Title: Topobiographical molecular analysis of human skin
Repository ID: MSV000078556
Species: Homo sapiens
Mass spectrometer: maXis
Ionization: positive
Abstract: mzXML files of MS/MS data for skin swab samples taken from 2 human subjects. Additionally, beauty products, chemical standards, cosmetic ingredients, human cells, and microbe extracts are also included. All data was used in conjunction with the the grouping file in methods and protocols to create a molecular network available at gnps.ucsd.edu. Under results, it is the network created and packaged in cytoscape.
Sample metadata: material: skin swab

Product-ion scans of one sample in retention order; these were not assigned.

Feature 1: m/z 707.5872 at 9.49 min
(704.4986 100) (365.1352 95) (703.9951 73) (705.0016 73) (705.4958 36) (366.1388 36) (115.1115 23) (706.0033 18) (173.1531 12) (307.2517 9) (699.0267 9) (251.1628 9) (696.0833 9) (214.9653 8) (307.1924 8) (116.1150 7) (301.1937 7) (214.1498 7) (261.1057 7) (281.1736 7) (149.0990 7)

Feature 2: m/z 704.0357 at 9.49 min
(699.9940 100) (365.1367 84) (700.4993 51) (173.1527 33) (701.5287 29) (115.1096 22) (700.9971 19) (215.1606 18) (289.2315 17) (702.0237 17) (338.2382 16) (695.9830 15) (701.4754 15) (233.1728 14) (699.0523 14) (702.5192 14) (695.4859 14) (699.5175 14) (699.9229 14) (701.2096 14) (157.1231 13) (540.9035 12) (231.1945 12) (97.1026 11) (464.6945 11) (702.1814 11) (309.2784 10)

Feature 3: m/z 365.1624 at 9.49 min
(107.9667 100) (105.0355 80) (217.0809 77) (141.1127 63) (205.0918 63) (260.7235 63) (129.9859 60) (321.9557 57) (230.9400 46) (243.0999 46)

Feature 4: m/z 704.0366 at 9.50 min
(699.9901 100) (365.1350 72) (700.4949 45) (701.0347 23) (700.9903 20) (701.5189 20) (173.1535 15) (231.1977 14) (366.1456 14) (115.1113 13) (699.5324 11) (699.0327 11) (699.4797 10) (117.0897 10) (175.1324 10) (347.2815 9) (233.1724 9) (702.5281 9) (160.1429 9) (695.9894 8)

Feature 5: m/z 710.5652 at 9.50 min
(707.5477 100) (708.0491 92) (708.5499 50) (709.0523 31) (706.9786 25) (365.1355 24) (707.4754 23) (707.9736 21) (366.1383 15) (115.1147 8) (173.1517 8) (117.0905 8) (686.0204 7) (685.0102 7) (233.1758 6) (699.0382 5) (707.3004 5) (175.1343 5) (347.2778 5) (685.5211 5) (188.1431 4) (243.1024 4) (283.9473 4) (703.0820 4) (708.7042 4) (231.2005 4) (335.8764 4) (115.0804 4)

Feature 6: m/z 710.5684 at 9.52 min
(707.5477 100) (708.0486 98) (708.5498 47) (707.4755 25) (709.0505 22) (706.9756 20) (365.1368 12) (707.9894 12) (366.1357 7) (708.4744 6) (708.9671 6) (685.0151 6) (685.5156 5) (706.4717 5) (694.5574 5) (231.1954 5) (117.0915 4) (700.0447 4) (699.0327 4) (173.1553 4) (707.7292 4) (703.0652 4) (699.5388 3) (264.2116 3) (298.7486 3) (115.1111 3) (686.0114 3) (136.1200 3)

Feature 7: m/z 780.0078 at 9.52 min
(698.4864 100) (698.9865 98) (696.0068 41) (699.4865 37) (697.0121 33) (699.9924 23) (700.4885 18) (696.5148 17) (778.0317 13) (173.1544 12) (698.9127 10) (461.9980 8) (697.5319 8) (175.9607 8) (227.2023 8) (327.2891 8) (474.1577 8) (665.7609 8) (117.0917 7) (215.1642 7) (429.0529 7) (678.3625 7) (776.5634 7) (777.0859 7) (779.9990 7) (253.0915 7) (278.1809 7) (291.1991 7)

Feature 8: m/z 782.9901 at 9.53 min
(698.9875 100) (698.4834 83) (699.4876 46) (699.9874 30) (781.2544 13) (706.9670 11) (592.8985 9) (422.1255 8) (376.8626 7) (373.7813 7) (698.7288 7) (780.2711 7) (97.0770 7) (117.0917 7) (365.1324 7) (483.3844 7) (764.1445 7) (779.7048 7) (780.0878 7) (617.8126 7) (107.9637 6) (377.1946 6) (387.2812 6) (523.2930 6) (613.8435 6) (776.2223 6) (779.9935 6) (780.2322 6)

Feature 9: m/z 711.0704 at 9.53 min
(708.0485 100) (707.5463 81) (708.5486 60) (709.0527 29) (365.1344 25) (707.9725 24) (145.1221 17) (707.4760 16) (709.5560 13) (231.1956 12) (703.0682 11) (115.1103 9) (366.1391 8) (117.0911 8) (217.1740 7) (699.5246 7) (685.0006 7) (699.0308 7) (706.9765 7) (269.7274 6) (708.4772 6) (708.9640 6) (709.1467 6) (253.2117 5) (687.9812 5) (694.5651 5) (704.0763 5) (342.2755 5)

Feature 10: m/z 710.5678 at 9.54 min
(708.0488 100) (707.5453 86) (708.5499 60) (706.9755 33) (707.4814 20) (709.0497 16) (365.1341 11) (706.4743 10) (173.1531 8) (708.9952 8) (708.4833 7) (707.9682 7) (704.0758 6) (145.1235 6) (685.0103 6) (366.1386 6) (695.0590 6) (694.5663 5) (117.0923 5) (703.5718 5) (699.5336 5) (136.1176 5) (175.1332 4) (700.0434 4) (115.1109 4) (231.1959 4) (685.0747 4) (695.5538 4)

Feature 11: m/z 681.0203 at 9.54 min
(269.7197 100) (173.1527 80) (231.1945 65) (365.1349 64) (679.5123 61) (115.1114 58) (678.5086 58) (327.7591 46) (679.0055 45) (117.0900 35) (298.7402 35) (356.7790 30) (337.1074 28) (233.1744 22) (175.1342 18) (328.2636 17) (366.1387 15) (443.8508 15) (174.1568 14) (291.2130 14) (405.3195 13) (414.8235 13) (309.2254 13) (347.2802 13) (232.2016 12) (336.7636 12) (444.3507 12) (407.2954 11)

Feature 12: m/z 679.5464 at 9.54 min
(365.1367 100) (173.1555 87) (231.1962 80) (117.0896 65) (337.1026 59) (175.1353 49) (291.2179 46) (349.2551 45) (115.1112 44) (407.2985 31) (677.5122 31) (366.1366 30) (176.1322 27) (292.2247 25) (233.1761 24) (676.5058 22) (328.2575 19) (675.5746 19) (269.7242 18) (444.3333 18) (524.3906 18) (243.1799 18) (414.8124 18) (439.8104 18) (115.0761 17) (620.4570 17) (678.0063 17) (261.1024 16)
